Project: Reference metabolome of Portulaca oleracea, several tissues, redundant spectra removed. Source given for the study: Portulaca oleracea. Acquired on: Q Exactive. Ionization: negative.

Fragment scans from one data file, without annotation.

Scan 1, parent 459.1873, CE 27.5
59.0125;100.00 298.1083;9.20 139.0754;6.80 96.9588;5.60 71.0126;4.80 399.1653;4.00 119.0491;3.60 374.0547;2.90 161.0446;2.60 357.1555;2.60 101.0233;2.40 85.0282;2.20 145.0283;2.10 152.0706;1.90 416.0650;1.80 113.0235;1.60 339.1439;1.40 459.1847;1.30 73.0281;1.20 111.0806;1.10 132.0444;1.10 203.0563;1.10 60.0159;1.00 69.0332;1.00

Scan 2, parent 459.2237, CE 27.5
59.0125;100.00 89.0232;77.29 71.0125;53.22 279.1602;39.31 101.0232;34.50 119.0340;28.00 113.0233;22.40 99.0439;20.30 235.1338;13.40 179.0554;12.50 85.0283;9.80 459.2274;6.80 130.0864;6.30 72.9918;5.20 161.0445;5.20 143.0340;5.00 58.0047;4.30 191.1429;4.20 87.0076;4.00 135.0804;3.80 280.1637;3.80 131.0342;3.50 95.0127;2.80 135.0442;2.70 57.0333;2.60 73.0282;2.60 173.1331;2.30 83.0125;2.20 161.1327;2.10 149.0452;2.00 123.0804;1.90 128.0338;1.80 100.0471;1.60 72.0160;1.50 141.0192;1.30 161.0239;1.30

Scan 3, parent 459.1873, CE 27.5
59.0125;100.00 101.0232;40.99 71.0125;36.30 73.0281;35.79 415.1973;21.59 89.0231;13.79 83.0126;13.20 113.0233;11.10 161.0449;8.50 279.1605;7.30 373.1880;6.60 85.0283;6.20 193.1224;5.50 417.2121;5.00 119.0336;4.50 167.1067;3.70 131.0340;3.50 399.2410;2.90 127.0502;2.80 87.0077;2.70 416.2012;2.60 143.0339;2.40 87.0431;2.10 99.0072;2.10 149.0443;2.10 60.0156;2.00 72.9916;1.90 69.0331;1.80 57.0331;1.60 95.0127;1.50 171.1025;1.40 53.9639;1.30 145.0607;1.30 279.1863;1.30 358.8870;1.30 55.0175;1.20

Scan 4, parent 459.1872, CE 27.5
59.0125;100.00 399.1663;3.80 71.0125;3.00 357.1558;2.90 298.1094;2.80 89.0230;1.80 101.0231;1.40 161.0447;1.40 73.0282;1.30 119.0494;1.20 60.0159;1.10 113.0234;1.10 339.1456;1.10

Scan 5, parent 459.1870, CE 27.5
59.0125;100.00 298.1084;15.60 119.0489;5.80 139.0753;5.30 69.0332;4.60 399.1649;4.50 71.0125;4.10 145.0282;3.50 357.1553;3.10 203.0194;2.80 152.0702;2.50 101.0232;2.30 161.0449;2.30 85.0283;2.00 97.0283;1.90 185.0088;1.80 113.0235;1.50 130.0866;1.40 73.0282;1.20 99.0078;1.20 123.0443;1.10 195.1035;1.10 60.0158;1.00 339.1464;1.00

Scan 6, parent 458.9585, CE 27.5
191.0190;100.00 111.0077;73.19 87.0075;22.20 85.0282;11.60 129.0181;4.70 173.0084;4.00 192.0222;3.00 57.0332;2.40 112.0111;1.40 458.9576;1.30

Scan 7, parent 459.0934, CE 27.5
121.0284;100.00 401.0875;67.29 313.0717;19.60 225.0551;7.60 96.9589;7.30 59.0125;7.00 402.0907;7.00 181.0651;5.70 357.0615;5.30 118.9409;4.90 113.0233;3.40 122.0320;3.20 417.1195;2.50 75.0075;2.30 71.0124;2.00 309.2072;2.00 262.9838;1.70 314.0746;1.70 85.0282;1.50 79.9561;1.30 180.0575;1.30 160.9519;1.00 209.1173;1.00

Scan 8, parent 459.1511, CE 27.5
175.0393;100.00 160.0157;78.61 459.1504;73.78 193.0500;52.20 134.0363;35.50 59.0125;22.60 132.0207;13.90 71.0126;10.50 101.0236;7.20 89.0231;6.80 176.0428;6.10 235.0607;5.80 128.0343;5.40 380.1827;4.40 74.0235;4.00 149.0603;3.60 72.9919;3.50 73.0282;3.50 113.0232;3.50 130.0860;3.50 121.0496;3.40 117.0332;3.30 85.0284;3.10 161.0219;3.10 146.0456;2.40 192.1100;2.20 83.0126;2.10 424.2086;2.10 119.0337;1.90 298.1108;1.80 411.2728;1.70 442.0554;1.70 96.9588;1.60 145.0292;1.60 230.1399;1.60 77.0728;1.50

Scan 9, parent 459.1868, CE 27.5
59.0125;100.00 71.0125;15.20 415.1971;8.90 101.0231;8.80 113.0231;8.40 89.0231;7.20 85.0283;6.50 73.0281;5.60 211.1333;3.80 373.1863;3.30 128.0341;3.00 74.0234;2.80 83.0124;2.60 102.0548;2.60 331.2484;2.40 161.0443;2.20 343.2110;1.90 417.2121;1.90 99.0078;1.80 119.0341;1.80 195.0656;1.80 223.1342;1.70 95.0123;1.50 399.2395;1.50 72.9918;1.20 155.1056;1.20 202.1687;1.20 87.0075;1.10 57.0333;1.00 64.0315;1.00

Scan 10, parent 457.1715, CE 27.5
59.0125;100.00 397.2226;4.40 71.0125;2.80 113.0232;2.40 101.0233;2.00 415.2329;2.00 193.0863;1.90 73.0282;1.70 163.0398;1.40 85.0283;1.10 89.0234;1.10 253.1820;1.10

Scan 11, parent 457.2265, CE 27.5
115.9196;100.00 116.9275;6.70 99.9246;5.60 172.9538;5.40 116.9196;4.60 457.2261;4.10 100.9326;2.70 132.9224;1.40

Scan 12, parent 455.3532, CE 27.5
455.3528;100.00 153.0913;0.50

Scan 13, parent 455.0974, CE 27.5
96.9684;100.00 78.9578;75.78 455.0973;25.90 199.0005;13.00 213.0163;10.80 255.0886;5.90 241.0729;4.90 212.0819;4.10 138.9791;3.40 198.0668;1.70

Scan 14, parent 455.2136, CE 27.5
395.1920;100.00 59.0125;54.98 101.0232;38.50 71.0126;35.21 263.1498;33.40 89.0232;20.10 85.0283;16.39 131.0341;13.70 116.9274;13.10 396.1954;12.10 113.0234;11.30 73.0283;10.80 161.0443;7.90 83.0127;7.10 99.0074;5.50 149.0443;5.00 161.0231;4.90 78.9576;4.80 135.0440;4.80 111.0076;4.40 145.0280;3.60 125.0233;3.40 115.9194;3.30 87.0074;3.20 97.0284;3.10 61.9869;2.90 57.0332;2.80 191.0547;2.80 69.0332;2.70 130.0859;2.40 72.9917;2.30 357.0892;2.30 129.0184;2.20 55.0176;2.00 96.9685;2.00 143.0341;2.00

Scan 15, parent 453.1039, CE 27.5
69.0332;100.00 185.0084;69.68 99.0076;23.10 97.0283;19.70 141.0183;6.30 134.0363;5.40 55.0177;3.00 186.0119;2.90 149.0597;2.70 95.0128;2.60 267.0877;2.10 70.0366;1.90 453.1052;1.60 59.0125;1.50 72.9918;1.50 195.0653;1.50 79.0178;1.20 96.9683;1.20 71.0125;1.10 78.9576;1.10 85.0282;1.10 123.0076;1.10

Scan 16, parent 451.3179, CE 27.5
59.0125;100.00 391.2965;41.60 83.0489;14.60 78.9578;5.40 392.2995;4.90 81.0333;3.60 152.9949;3.20 61.9869;2.50 451.3210;1.50

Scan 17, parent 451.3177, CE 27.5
59.0125;100.00 391.2967;37.89 83.0489;11.80 392.2995;4.20 78.9576;2.00 81.0333;1.80 96.9589;1.80 391.2446;1.80 61.9869;1.60 60.0159;1.50 237.7541;1.20

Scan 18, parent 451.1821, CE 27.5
229.1441;100.00 59.0125;73.19 175.0393;54.00 160.0157;29.59 150.0551;24.80 407.1898;22.30 205.0500;20.61 176.0431;20.30 365.1797;18.01 61.9870;17.60 194.0453;17.60 71.0125;15.91 161.0208;15.41 148.0394;15.00 190.0266;14.50 101.0232;13.90 132.0205;10.20 113.0231;10.10 191.0302;9.30 149.0233;8.70 85.0284;7.90 223.0607;7.40 347.1722;7.40 96.9588;7.10 151.0584;7.10 224.0645;7.10 99.0075;6.90 177.0448;6.40 195.0486;6.40 206.0532;6.30 89.0233;6.10 164.0466;6.10 326.1031;6.10 175.0025;5.80 230.1472;5.50 160.0395;4.80

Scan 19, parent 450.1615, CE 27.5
61.9870;100.00 387.1662;38.21 59.0125;35.79 71.0126;7.40 89.0232;5.10 101.0232;4.60 160.0158;3.70 175.0396;3.70 388.1698;3.70 391.1966;3.60 113.0229;3.50 85.0282;3.00 207.1013;3.00 161.0235;2.00 331.1769;1.90 96.9592;1.70 187.1329;1.70 125.0746;1.60 349.1842;1.60 132.0207;1.50 150.0547;1.50 190.0260;1.40 347.2041;1.30 114.9491;1.10

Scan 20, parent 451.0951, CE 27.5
371.1379;100.00 96.9589;56.30 59.0125;11.30 372.1412;9.20 241.0020;6.40 79.9560;4.60 69.0332;4.10 223.1333;2.90 71.0125;2.20 185.0084;2.10 80.9639;1.80 101.0231;1.80 99.0077;1.60 138.9695;1.60 85.0282;1.30 97.0283;1.30 113.0232;1.30 93.0335;1.20 61.9870;1.10

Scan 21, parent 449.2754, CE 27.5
449.2755;100.00 287.2228;28.91 59.0125;13.70 71.0126;11.80 191.0556;6.20 101.0232;6.10 85.0283;5.60 93.0334;4.30 113.0234;2.90 288.2267;2.90 73.0282;2.60 83.0126;2.50 269.2124;2.50 173.0443;2.10 87.0075;2.00 89.0231;2.00 431.2641;1.70 72.9917;1.60 55.0176;1.30 99.0074;1.30 57.0331;1.20 135.0443;1.00 111.0076;0.90 134.0362;0.90 141.1273;0.90 285.2077;0.90 58.0046;0.80 61.9871;0.70 95.0126;0.70 99.0803;0.70 111.0441;0.60 67.0176;0.50 69.0333;0.50 71.0531;0.50 119.0339;0.50 125.0233;0.50

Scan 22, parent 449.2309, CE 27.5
152.9949;100.00 78.9577;52.69 161.0235;18.90 96.9684;6.50 135.0442;6.20 171.0054;3.80 133.0285;3.60 179.0338;2.20 287.2225;2.10 150.9794;1.70 153.9983;1.50 134.0363;1.00

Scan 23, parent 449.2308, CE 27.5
152.9949;100.00 78.9577;48.61 449.2307;10.80 96.9684;6.80 171.0054;4.20 150.9789;1.80 153.9983;1.60

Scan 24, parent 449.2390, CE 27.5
59.0125;100.00 449.2388;79.10 101.0231;7.30 71.0125;5.60 85.0283;3.30 347.2077;3.20 113.0231;3.10 73.0282;2.70 407.2270;1.90 83.0125;1.70 161.0444;1.60 60.0159;1.30 99.0074;1.10

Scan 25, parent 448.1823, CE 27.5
61.9870;100.00 59.0125;14.79 71.0125;1.90 89.0232;1.80 60.0158;1.50 125.0235;1.30 101.0234;1.00 287.0559;1.00

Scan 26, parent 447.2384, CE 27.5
161.0235;100.00 447.2386;58.98 135.0442;31.81 133.0285;22.71 285.2069;10.70 179.0341;9.70 152.9949;9.30 59.0125;6.70 162.0270;5.30 134.0367;4.70 78.9576;3.40 137.0235;2.30 429.2288;2.00 136.0477;1.50 71.0123;1.30 101.0232;1.30 117.0335;1.20 89.0230;1.10 267.1972;1.10 225.1497;1.00

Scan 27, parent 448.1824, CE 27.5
61.9870;100.00 59.0125;12.40 125.0234;2.60 71.0126;2.00 269.0459;2.00 259.0615;1.50 101.0232;1.40 60.0158;1.20 113.0231;1.00

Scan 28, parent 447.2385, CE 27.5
161.0235;100.00 447.2387;51.90 135.0441;30.40 133.0285;20.00 179.0341;10.90 285.2072;10.40 134.0364;4.90 152.9949;4.50 162.0268;4.00 137.0234;2.60 429.2276;2.50 78.9578;2.20 59.0124;1.70 117.0335;1.30 136.0473;1.10 139.0388;1.10 69.9896;1.00

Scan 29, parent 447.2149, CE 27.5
152.9948;100.00 78.9577;54.88 447.2137;8.90 96.9684;6.60 171.0054;4.10 161.0232;2.30 150.9791;1.80 59.0124;1.70 153.9986;1.50

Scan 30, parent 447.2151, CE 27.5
152.9948;100.00 78.9577;50.68 447.2149;10.30 96.9684;6.40 171.0056;4.70 150.9793;1.70 153.9982;1.40 59.0125;1.30

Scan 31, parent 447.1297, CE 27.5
243.0659;100.00 108.0205;19.10 152.0106;17.10 91.0177;14.29 135.0078;14.20 59.0125;9.10 244.0691;8.50 123.0076;5.70 109.0285;4.10 137.0233;3.30 447.1327;2.80 121.0288;1.30 213.0548;1.30 101.0232;1.20 197.0605;1.20 387.1086;1.10 71.0124;1.00

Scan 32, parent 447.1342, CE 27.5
447.1342;100.00 78.9578;42.09 149.0000;19.20 152.9948;6.70 96.9683;2.70 179.0108;2.60 431.1035;2.30 59.0125;1.90 158.9245;1.80 62.9627;1.50 205.1597;1.50 417.1250;1.10 71.0126;0.50 285.0407;0.50 347.0824;0.50

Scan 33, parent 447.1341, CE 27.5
447.1340;100.00 78.9577;42.60 149.0000;20.40 431.1027;3.20 96.9683;2.60 179.0108;2.50 152.9948;2.20 158.9247;1.50 205.1592;1.40 62.9628;1.20 417.1260;1.00 59.0124;0.60 347.0816;0.50

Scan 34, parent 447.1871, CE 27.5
59.0125;100.00 267.1236;90.82 223.1334;58.98 447.1854;42.31 89.0232;39.50 179.1433;36.50 71.0125;36.30 71.0489;34.40 101.0232;19.80 119.0339;13.90 113.0232;13.50 85.0283;8.00 268.1266;7.50 57.0332;7.30 111.0805;6.70 387.2010;4.50 224.1359;4.30 161.0443;4.10 72.9917;3.90 179.0548;3.90 97.0646;3.70 285.1328;3.70 58.0045;3.60 83.0488;3.50 95.0125;3.50 83.0124;3.10 87.0076;3.10 180.1462;2.80 207.1019;2.50 109.0647;2.40 175.0387;2.40 151.1116;2.20 163.1120;2.20 55.0175;2.10 73.0280;2.10 99.0438;1.80

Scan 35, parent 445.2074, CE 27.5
59.0125;100.00 89.0232;28.81 71.0125;22.09 101.0232;12.10 119.0337;10.70 113.0233;8.90 179.0553;8.40 385.1864;6.70 85.0282;4.10 153.0914;3.50 205.1227;3.40 161.0446;3.20 72.9918;2.10 73.0283;2.00 143.0343;2.00 95.0127;1.70 87.0077;1.50 99.0077;1.50 131.0341;1.40 75.0076;1.10 57.0332;1.00 83.0125;1.00

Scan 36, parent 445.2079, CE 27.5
59.0125;100.00 89.0231;29.30 179.0553;20.70 71.0125;17.30 119.0340;9.50 101.0232;8.80 113.0233;7.40 161.0445;4.90 143.0336;3.60 60.0159;2.20 85.0281;1.90 131.0343;1.80 149.0449;1.80 83.0490;1.60 72.9919;1.40 87.0077;1.00

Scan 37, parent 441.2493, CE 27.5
59.0125;100.00 71.0125;7.20 73.0281;5.80 101.0232;5.10 113.0233;3.10 89.0231;3.00 85.0285;1.90 83.0126;1.80 161.0452;1.30 119.0341;1.20 60.0158;1.00 96.9589;1.00 219.1380;1.00

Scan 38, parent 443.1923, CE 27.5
443.1920;100.00 59.0125;57.62 71.0125;23.40 101.0232;17.60 73.0282;12.50 85.0283;9.50 113.0233;7.90 89.0232;6.00 83.0126;5.00 177.1276;5.00 221.1175;3.80 161.0445;3.50 123.0805;3.30 57.0332;3.10 195.1384;2.70 99.0077;2.50 119.0338;2.50 357.1927;2.00 401.1818;2.00 95.0126;1.50 55.0176;1.40 72.9919;1.30 58.0047;1.20 87.0074;1.20 130.0864;1.00 69.0333;0.90 96.9589;0.80 143.0340;0.80 161.0962;0.80 159.0291;0.70 399.2617;0.70 70.8935;0.60 97.0285;0.60 102.0266;0.60 111.0078;0.60

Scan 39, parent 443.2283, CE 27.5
327.2174;100.00 171.1019;27.49 71.0125;24.19 328.2211;10.50 85.0282;10.40 115.0025;8.50 443.2295;8.50 211.1335;7.80 59.0125;7.30 229.1443;6.50 72.9918;6.00 133.0129;2.80 137.0958;2.40 401.2173;2.40 425.2180;2.30 57.0331;2.10 183.1386;2.10 69.0332;1.90 97.0644;1.90 61.9869;1.80 145.0608;1.80 89.0231;1.70 96.9589;1.60 101.0230;1.60 127.0502;1.60 291.1966;1.60 97.0283;1.50 115.0751;1.50 201.1123;1.40 113.0232;1.30 221.1180;1.20 239.1291;1.20 399.2123;1.20 87.0074;1.10 127.1117;1.10 239.1657;1.10

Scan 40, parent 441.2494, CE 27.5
59.0125;100.00 71.0125;5.10 101.0233;3.10 113.0232;2.60 89.0231;2.10 61.9871;1.80 85.0282;1.80 60.0159;1.50 73.0283;1.50 119.0340;1.30 161.0445;1.00
